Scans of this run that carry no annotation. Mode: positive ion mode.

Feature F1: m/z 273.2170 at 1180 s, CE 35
[112.1375,66]
[113.0888,12]
[130.0955,67]
[131.1515,11]
[132.1559,58]
[133.0923,12]
[167.9507,17]
[169.0403,5]
[186.1078,100]
[187.2157,27]
[196.0204,9]
[214.0898,7]

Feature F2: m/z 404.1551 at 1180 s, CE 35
[145.1902,4]
[187.0827,10]
[189.0856,16]
[205.1489,35]
[210.9808,7]
[229.1686,38]
[230.9868,5]
[247.0313,37]
[248.0186,5]
[249.0156,7]
[266.1567,4]
[315.0334,17]
[332.8831,100]
[351.0665,45]
[369.1902,81]
[386.0565,7]
[395.0035,4]

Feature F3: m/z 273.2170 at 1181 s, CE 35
[112.1087,54]
[113.0717,43]
[114.1026,14]
[130.1020,52]
[131.1277,52]
[132.1334,58]
[133.1026,49]
[134.0904,15]
[168.0197,8]
[169.1552,22]
[174.2242,4]
[186.0534,51]
[187.1052,100]
[188.1125,44]
[197.0990,12]
[215.1911,8]
[228.2549,70]
[256.9922,29]

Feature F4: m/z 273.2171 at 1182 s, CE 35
[130.0916,67]
[132.1498,44]
[168.1867,20]
[172.2248,8]
[186.0905,100]
[187.1548,9]
[196.1333,6]
[214.0627,10]
[227.2300,71]
[228.2290,12]
[255.1054,4]

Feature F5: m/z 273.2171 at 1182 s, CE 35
[130.0916,63]
[132.1642,55]
[133.1082,6]
[168.0809,15]
[172.2218,5]
[186.1084,100]
[187.1810,15]
[196.0798,8]
[214.1655,9]
[227.2177,67]
[228.2491,18]

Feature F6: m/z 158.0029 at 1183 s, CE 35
[107.0278,29]
[116.9740,100]

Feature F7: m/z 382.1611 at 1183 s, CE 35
[320.1511,7]
[338.2247,100]

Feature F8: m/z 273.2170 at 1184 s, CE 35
[83.0874,3]
[112.1008,75]
[130.0859,77]
[132.1390,73]
[133.1734,5]
[168.1137,28]
[169.0632,3]
[186.1073,100]
[187.0573,10]
[196.1217,7]
[214.0659,13]
[227.2323,92]
[228.2586,11]

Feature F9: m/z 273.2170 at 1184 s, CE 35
[87.1218,14]
[112.1292,58]
[113.1034,13]
[130.0847,72]
[132.1501,55]
[133.1563,10]
[168.1531,11]
[169.1530,6]
[186.1284,100]
[187.1700,34]
[196.1731,15]
[214.1772,7]
[215.1756,4]
[227.2659,57]
[256.2860,4]

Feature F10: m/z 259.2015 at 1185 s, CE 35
[95.0932,10]
[101.1017,11]
[107.0688,8]
[129.1479,9]
[146.9840,17]
[149.1267,16]
[163.2041,38]
[184.9235,11]
[199.1270,13]
[203.0170,14]
[213.1689,25]
[215.1604,9]
[217.8990,100]
[231.1372,12]
[232.2643,9]
[235.8154,15]
[241.0435,99]
[242.1098,20]

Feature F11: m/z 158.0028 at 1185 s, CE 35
[107.0397,26]
[117.0328,100]

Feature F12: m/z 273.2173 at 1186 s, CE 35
[112.1112,66]
[130.0985,75]
[131.1424,6]
[132.1555,59]
[157.8507,4]
[168.1625,18]
[186.0940,100]
[187.1062,11]
[214.0944,11]
[227.2242,71]
[228.2782,12]
[231.8657,3]
[254.1762,3]
[255.1382,8]
[256.0864,8]

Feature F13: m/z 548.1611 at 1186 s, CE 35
[282.8283,13]
[377.1033,20]
[395.0247,100]
[476.8903,4]
[495.0806,7]
[512.4345,11]
[513.0784,28]
[530.6238,22]

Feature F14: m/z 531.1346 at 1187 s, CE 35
[352.4123,3]
[377.1687,14]
[394.2918,4]
[395.0016,100]
[427.4360,4]
[454.4758,4]
[467.1983,6]
[477.1229,5]
[503.3829,3]
[505.3786,3]
[510.1404,9]
[512.3163,21]
[513.1374,64]
[521.7026,7]
[522.3713,6]

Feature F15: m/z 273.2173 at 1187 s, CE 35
[112.0942,62]
[130.0716,79]
[132.1147,63]
[157.9091,3]
[167.9922,13]
[168.9606,5]
[186.0620,100]
[187.2067,41]
[196.1904,45]
[214.0793,7]
[227.2051,60]
[228.2429,43]
[230.2032,3]
[233.0475,5]
[256.1081,22]

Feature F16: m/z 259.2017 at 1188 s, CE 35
[129.1422,6]
[146.9835,26]
[168.8088,4]
[175.1848,12]
[185.0391,14]
[198.8925,9]
[201.0478,11]
[213.0571,7]
[215.1718,8]
[217.9908,56]
[226.1733,6]
[226.9426,8]
[228.2323,8]
[231.0990,12]
[238.2578,13]
[241.0072,100]
[242.1906,36]
[251.2712,5]

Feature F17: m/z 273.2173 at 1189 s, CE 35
[112.1425,60]
[130.1253,83]
[131.1136,10]
[168.0893,22]
[172.0278,7]
[186.1010,96]
[187.2001,7]
[196.1607,20]
[214.1375,18]
[215.1404,6]
[226.0933,5]
[227.2763,100]
[230.1008,8]
[231.2238,7]
[232.0240,7]
[254.1156,11]
[255.0677,35]
[256.1796,14]

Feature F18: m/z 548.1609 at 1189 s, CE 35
[282.2406,3]
[282.8925,13]
[377.0758,28]
[395.1934,100]
[495.0312,8]
[512.4182,8]
[513.1517,35]
[530.6659,26]

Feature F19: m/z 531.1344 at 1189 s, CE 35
[282.8862,5]
[366.1420,6]
[376.9816,13]
[382.1649,4]
[383.9855,4]
[395.1406,100]
[441.2259,4]
[450.0892,5]
[454.9546,9]
[458.2976,4]
[465.4446,6]
[466.1343,5]
[466.7368,5]
[486.1266,6]
[494.8034,11]
[512.4123,32]
[513.1133,75]
[521.6612,7]

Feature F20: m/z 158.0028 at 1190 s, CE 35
[107.0395,29]
[117.0319,100]

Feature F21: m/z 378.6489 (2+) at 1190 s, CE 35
[318.2332,10]
[355.5704,4]
[364.6046,30]
[369.6078,100]
[370.2575,4]

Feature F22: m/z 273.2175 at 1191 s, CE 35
[112.1482,55]
[130.0970,56]
[132.1591,55]
[172.1608,5]
[186.0801,100]
[187.2105,7]
[196.1541,31]
[201.1032,9]
[214.2227,16]
[227.1882,78]
[228.2283,19]
[230.9495,12]
[232.0312,14]
[251.7177,8]
[254.1524,26]
[255.1068,52]
[256.1287,17]
[259.3269,7]

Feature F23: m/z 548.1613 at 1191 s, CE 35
[282.0807,5]
[282.8752,13]
[377.0494,24]
[395.2013,100]
[476.8380,4]
[494.4117,3]
[495.0333,8]
[512.9461,41]
[530.1878,16]
[530.8631,11]

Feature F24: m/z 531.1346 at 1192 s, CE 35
[231.0843,8]
[333.1722,9]
[369.6849,7]
[376.9971,16]
[395.1191,100]
[402.0644,6]
[416.0532,6]
[465.9719,22]
[469.7122,6]
[475.2893,9]
[494.7142,20]
[500.5146,9]
[502.2360,9]
[509.3508,10]
[512.2471,52]
[512.9456,63]
[513.5656,19]
[521.9581,38]

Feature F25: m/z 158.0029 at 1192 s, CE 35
[107.0307,26]
[117.0451,100]

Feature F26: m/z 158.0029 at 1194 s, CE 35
[77.0871,7]
[95.0506,4]
[97.0227,49]
[107.0582,28]
[115.0216,9]
[116.9889,100]
[118.0817,6]
[128.9579,5]
[139.0842,6]

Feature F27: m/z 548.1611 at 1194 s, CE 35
[377.1336,23]
[395.0629,100]
[495.0421,9]
[512.2469,5]
[513.1173,29]
[530.0097,11]
[530.7000,20]

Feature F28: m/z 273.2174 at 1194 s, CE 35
[112.1376,57]
[130.1148,42]
[132.1731,44]
[168.1719,11]
[186.0821,100]
[196.0607,4]
[227.2770,83]
[228.2284,6]
[228.9497,3]
[232.1789,18]
[245.2435,6]
[255.1269,71]
[263.9302,7]
[267.2529,6]

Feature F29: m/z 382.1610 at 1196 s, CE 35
[320.2253,13]
[338.1822,100]
[339.2314,18]

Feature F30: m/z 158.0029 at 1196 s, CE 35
[107.0517,25]
[117.0251,100]

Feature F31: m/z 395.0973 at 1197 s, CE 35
[127.0180,9]
[147.0854,76]
[187.1030,9]
[189.1670,4]
[213.0580,7]
[231.0665,100]
[249.0272,9]
[255.0900,14]
[273.0176,20]
[320.2883,3]
[329.3167,5]
[335.1013,4]
[358.6855,4]
[376.0777,4]
[377.0637,19]

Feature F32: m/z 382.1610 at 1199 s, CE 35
[320.2542,15]
[338.2069,100]
[339.2135,17]

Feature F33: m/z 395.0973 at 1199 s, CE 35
[119.1071,4]
[127.1445,7]
[145.0255,6]
[147.0865,86]
[187.2310,8]
[189.1040,5]
[203.1442,4]
[213.1084,7]
[231.1423,100]
[248.8848,8]
[254.9726,12]
[273.1738,26]
[291.0725,5]
[329.1516,7]
[359.2472,4]
[376.3104,10]
[377.0728,18]
[386.3310,4]

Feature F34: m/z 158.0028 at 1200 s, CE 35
[107.0669,28]
[117.0176,100]

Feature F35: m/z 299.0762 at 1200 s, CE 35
[163.1288,100]
[281.1394,13]

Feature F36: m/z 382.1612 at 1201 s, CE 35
[320.2119,17]
[321.1892,4]
[338.2360,100]
[339.2219,19]

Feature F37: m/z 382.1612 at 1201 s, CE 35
[320.2766,14]
[338.3128,100]
[339.2209,15]

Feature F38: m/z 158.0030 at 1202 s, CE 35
[107.0056,26]
[117.0042,100]

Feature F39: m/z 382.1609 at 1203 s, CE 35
[320.2032,18]
[338.2211,100]
[339.2382,17]

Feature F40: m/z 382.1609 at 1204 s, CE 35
[320.3107,19]
[321.2917,3]
[338.2686,100]
[339.2155,18]

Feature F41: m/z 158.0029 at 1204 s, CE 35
[107.0047,27]
[116.9921,100]

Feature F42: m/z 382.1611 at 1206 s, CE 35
[320.2010,17]
[321.3074,3]
[338.2684,100]
[339.2529,16]

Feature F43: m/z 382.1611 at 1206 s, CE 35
[320.2867,16]
[338.2886,100]
[339.1785,16]

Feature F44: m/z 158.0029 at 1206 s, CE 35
[107.1126,26]
[116.9893,100]

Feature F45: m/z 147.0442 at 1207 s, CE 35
[119.0619,100]

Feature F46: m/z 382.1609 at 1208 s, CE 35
[320.2341,17]
[321.2063,3]
[335.8576,3]
[338.2272,100]
[339.2117,17]

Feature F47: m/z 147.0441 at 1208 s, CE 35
[119.0836,100]

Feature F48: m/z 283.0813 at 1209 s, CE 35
[134.1731,12]
[147.1067,100]
[211.2318,4]
[265.1247,11]

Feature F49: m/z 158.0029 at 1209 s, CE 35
[107.0275,27]
[116.9949,100]
[141.0950,3]

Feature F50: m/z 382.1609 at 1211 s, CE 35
[320.1788,17]
[321.2175,3]
[335.7340,5]
[338.2279,100]
[339.2397,18]

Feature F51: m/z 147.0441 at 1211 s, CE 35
[106.1424,4]
[119.1038,100]
[130.1680,4]

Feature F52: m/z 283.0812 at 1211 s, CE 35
[134.1490,22]
[147.0886,100]
[210.2184,5]
[211.1238,9]
[247.2526,5]
[265.1841,18]
[267.0663,4]

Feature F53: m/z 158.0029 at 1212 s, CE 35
[107.0564,27]
[117.0500,100]
[141.2022,3]

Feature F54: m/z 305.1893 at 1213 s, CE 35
[198.1471,100]
[199.1800,11]
[246.0905,68]
[247.1865,7]

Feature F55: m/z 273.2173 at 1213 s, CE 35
[112.1481,17]
[175.1284,7]
[186.1784,18]
[187.2324,7]
[213.2724,7]
[215.2076,8]
[227.1490,35]
[229.1730,7]
[231.1250,10]
[231.9539,12]
[237.0698,6]
[241.1867,10]
[249.9667,5]
[252.2550,6]
[255.1126,100]
[256.0233,6]
[258.3046,6]
[264.0132,9]

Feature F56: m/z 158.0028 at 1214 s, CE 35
[107.0423,28]
[117.0082,100]
[141.1408,3]

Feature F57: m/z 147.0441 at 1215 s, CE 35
[106.0989,5]
[119.1170,100]
[130.1120,7]

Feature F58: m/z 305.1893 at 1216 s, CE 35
[198.1346,100]
[199.1521,12]
[246.1052,71]
[247.1317,8]
[286.1333,3]
[287.0419,3]

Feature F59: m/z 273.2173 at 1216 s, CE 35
[112.0868,5]
[130.1172,11]
[132.1568,6]
[137.1300,6]
[149.0834,5]
[174.1788,15]
[175.0693,8]
[195.7857,5]
[202.2385,5]
[213.0145,7]
[215.1862,10]
[227.2646,19]
[229.1213,14]
[231.9590,32]
[244.8992,8]
[249.7985,12]
[254.9982,100]
[255.9231,13]

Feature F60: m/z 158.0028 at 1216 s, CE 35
[107.0268,27]
[117.0567,100]

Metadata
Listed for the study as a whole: Physcomitrium patens, blank sample
Acquired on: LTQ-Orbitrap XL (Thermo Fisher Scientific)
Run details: tissue: gametophore; strain: Gransden; organism: Physcomitrium patens; treatment: control
Title: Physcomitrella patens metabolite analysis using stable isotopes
